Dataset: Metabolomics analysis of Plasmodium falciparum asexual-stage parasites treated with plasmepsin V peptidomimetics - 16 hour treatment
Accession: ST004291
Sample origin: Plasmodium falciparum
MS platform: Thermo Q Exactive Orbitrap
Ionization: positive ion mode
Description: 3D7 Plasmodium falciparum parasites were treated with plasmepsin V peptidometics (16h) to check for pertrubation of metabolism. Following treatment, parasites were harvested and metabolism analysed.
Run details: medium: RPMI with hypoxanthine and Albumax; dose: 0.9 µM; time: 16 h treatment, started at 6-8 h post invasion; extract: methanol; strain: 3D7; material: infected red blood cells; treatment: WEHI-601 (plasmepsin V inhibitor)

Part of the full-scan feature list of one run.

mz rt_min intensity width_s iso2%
171.149 10.75 1.2e5 98 -
340.338 10.75 5.5e4 17 -
189.131 10.77 1.2e5 14 -
676.206 10.77 1.1e5 45 -
132.085 10.78 2.5e5 6 -
118.097 10.78 1.8e5 7 -
132.121 10.78 1.8e5 3 -
263.196 10.78 1.7e5 9 -
132.091 10.78 1.6e5 14 -
118.054 10.78 9.7e4 7 -
679.450 10.78 3.9e4 4 -
118.079 10.80 1.8e5 7 -
132.093 10.80 1.7e5 7 -
120.090 10.80 1.5e5 11 -
176.066 10.80 1.4e5 11 -
614.180 10.80 1.1e5 14 -
133.099 10.80 9.9e4 9 -
118.119 10.80 9.6e4 11 -
452.358 10.80 8.4e4 9 -
701.939 10.80 8.2e4 10 -
747.269 10.82 2.8e5 10 -
343.189 10.82 2.2e5 12 -
235.080 10.82 1.6e5 23 -
690.948 10.82 9.5e4 6 -
417.420 10.82 9.5e4 8 -
462.348 10.82 9.0e4 9 -
222.112 10.82 8.3e4 15 -
679.570 10.82 4.6e4 12 -
216.058 10.83 3.0e5 15 -
159.149 10.83 2.4e5 18 -
276.101 10.83 1.6e5 11 -
212.116 10.83 1.4e5 138 -
815.695 10.83 1.3e5 16 -
697.538 10.83 1.2e5 34 -
322.022 10.83 1.2e5 9 -
118.052 10.83 1.1e5 11 -
493.958 10.83 9.8e4 10 -
285.179 10.83 9.7e4 7 -
684.578 10.83 8.4e4 9 -
358.269 10.83 8.2e4 6 -
440.976 10.83 7.9e4 4 -
297.144 10.83 7.3e4 11 -
147.065 10.83 7.0e4 7 -
614.411 10.83 7.0e4 11 -
250.188 10.83 6.7e4 7 -
384.187 10.85 2.5e5 17 -
144.982 10.85 2.0e5 174 -
387.993 10.85 1.5e5 11 -
282.029 10.85 1.5e5 11 -
177.127 10.85 1.5e5 65 -
373.233 10.85 1.2e5 40 -
194.084 10.85 1.1e5 8 -
595.976 10.85 1.0e5 10 -
427.985 10.85 7.7e4 9 -
869.902 10.85 4.9e4 8 -
227.114 10.86 1.6e5 16 -
437.416 10.86 1.0e5 6 -
215.094 10.86 8.0e4 9 -
392.287 10.86 7.4e4 10 -
366.011 10.86 6.2e4 9 -
132.062 10.86 6.2e4 9 -
625.402 10.86 5.3e4 8 -
470.401 10.86 4.8e4 9 -
318.165 10.88 1.2e5 17 -
151.096 10.88 7.2e4 15 -
307.095 10.88 7.2e4 10 -
617.958 10.88 7.2e4 7 -
184.072 10.89 8.9e4 11 -
187.057 10.89 5.2e4 15 -
214.082 10.91 1.1e5 17 -
146.980 10.91 1.0e5 58 -
953.885 10.91 6.4e4 7 -
508.847 10.91 6.2e4 5 -
139.050 10.91 5.6e4 14 -
677.209 10.91 5.4e4 11 -
326.279 10.91 4.5e4 19 -
782.373 10.93 7.3e4 4 -
227.199 10.93 5.7e4 9 -
247.092 10.94 8.4e4 16 -
438.713 10.94 6.1e4 16 -
793.365 10.94 4.4e4 5 -
667.394 10.94 3.9e4 10 -
173.042 10.96 1.8e5 15 -
740.384 10.96 7.0e4 11 -
319.895 10.96 6.3e4 12 -
302.564 10.96 5.5e4 15 -
253.923 10.96 4.5e4 7 -
425.859 10.96 4.3e4 6 -
853.791 10.96 4.2e4 12 -
185.042 10.96 4.0e4 8 -
999.774 10.96 4.0e4 7 -
289.158 10.97 1.4e5 15 -
1010.762 10.97 5.3e4 14 -
340.178 10.97 4.3e4 7 -
268.104 10.99 8.3e4 62 -
1052.753 10.99 5.5e4 10 -
128.070 10.99 4.7e4 8 -
527.881 10.99 4.7e4 13 -
862.809 10.99 4.5e4 15 -
176.128 10.99 4.3e4 8 -
674.835 11.01 1.0e5 11 -
968.773 11.01 9.8e4 11 -
300.204 11.01 7.4e4 7 -
184.064 11.01 5.5e4 8 -
622.530 11.01 5.1e4 9 -
676.807 11.01 5.0e4 9 -
227.137 11.01 4.6e4 6 -
760.645 11.01 4.3e4 6 -
217.068 11.01 4.0e4 8 -
622.350 11.02 6.8e4 10 -
873.798 11.02 6.7e4 10 -
322.187 11.02 6.5e4 14 -
727.819 11.02 5.1e4 13 -
466.842 11.02 3.8e4 15 -
842.799 11.04 1.0e5 8 -
685.827 11.04 8.4e4 8 -
926.783 11.04 6.8e4 14 -
906.769 11.04 6.0e4 9 -
340.316 11.04 5.9e4 8 -
884.791 11.06 1.4e5 14 -
227.151 11.06 6.0e4 11 -
235.092 11.06 5.6e4 14 -
957.782 11.06 4.9e4 8 -
129.102 11.06 4.6e4 8 -
413.859 11.07 8.1e4 49 -
128.070 11.07 6.1e4 5 -
684.681 11.07 5.3e4 5 -
393.311 11.07 4.8e4 11 -
289.659 11.09 4.3e4 8 -
895.782 11.09 3.9e4 8 -
174.112 11.10 1.1e5 16 -
221.092 11.10 6.2e4 10 -
212.129 11.12 1.4e5 23 -
212.055 11.12 1.4e5 5 -
150.034 11.12 1.3e5 5 -
506.872 11.12 7.4e4 5 -
590.855 11.12 7.4e4 6 -
102.055 11.12 5.5e4 14 -
199.169 11.12 5.4e4 25 -
150.105 11.12 5.2e4 11 -
760.351 11.12 4.7e4 6 -
811.800 11.12 4.2e4 8 -
189.131 11.14 1.9e5 16 -
707.371 11.14 8.0e4 7 -
247.166 11.14 7.4e4 8 -
623.390 11.14 6.0e4 10 -
665.381 11.14 5.1e4 9 -
613.932 11.14 5.0e4 13 -
749.362 11.14 4.7e4 10 -
138.055 11.17 2.5e5 17 -
234.014 11.17 1.3e5 14 -
194.022 11.17 1.1e5 12 -
405.950 11.17 7.4e4 12 -
765.223 11.17 5.7e4 13 -
833.344 11.17 5.5e4 7 -
511.914 11.17 5.2e4 12 -
467.952 11.17 5.1e4 7 -
339.978 11.18 8.0e4 9 -
383.968 11.18 5.1e4 11 -
719.897 11.18 4.2e4 8 -
150.045 11.20 1.2e5 11 -
361.145 11.20 6.2e4 4 -
159.091 11.20 5.1e4 14 -
479.380 11.20 4.3e4 9 -
462.850 11.20 4.2e4 16 -
212.175 11.20 4.0e4 13 -
439.181 11.20 3.8e4 10 -
162.112 11.22 2.9e5 18 -
234.095 11.22 2.3e5 16 -
230.247 11.22 2.1e5 62 -
150.038 11.22 1.2e5 11 -
150.069 11.22 1.1e5 11 -
299.986 11.22 9.5e4 14 -
150.074 11.22 9.1e4 6 -
357.282 11.22 8.7e4 23 -
684.579 11.22 7.5e4 7 -
249.157 11.22 7.5e4 5 -
251.164 11.22 6.7e4 10 -
787.664 11.22 5.4e4 7 -
272.233 11.22 5.1e4 9 -
195.065 11.22 5.0e4 11 -
814.685 11.22 4.7e4 14 -
186.112 11.23 2.6e5 15 -
100.112 11.25 1.1e5 17 -
212.134 11.25 9.6e4 13 -
472.376 11.25 8.6e4 39 -
307.105 11.25 8.4e4 14 -
243.052 11.25 7.7e4 12 -
212.011 11.25 4.8e4 10 -
445.943 11.25 4.4e4 10 -
212.061 11.26 1.4e5 13 -
161.096 11.26 1.1e5 29 -
340.190 11.26 9.2e4 16 -
158.154 11.26 5.4e4 6 -
446.395 11.26 4.7e4 15 -
791.356 11.26 4.3e4 19 -
289.053 11.28 6.3e4 9 -
355.024 11.28 5.3e4 8 -
231.251 11.28 4.1e4 12 -
439.006 11.28 4.0e4 11 -
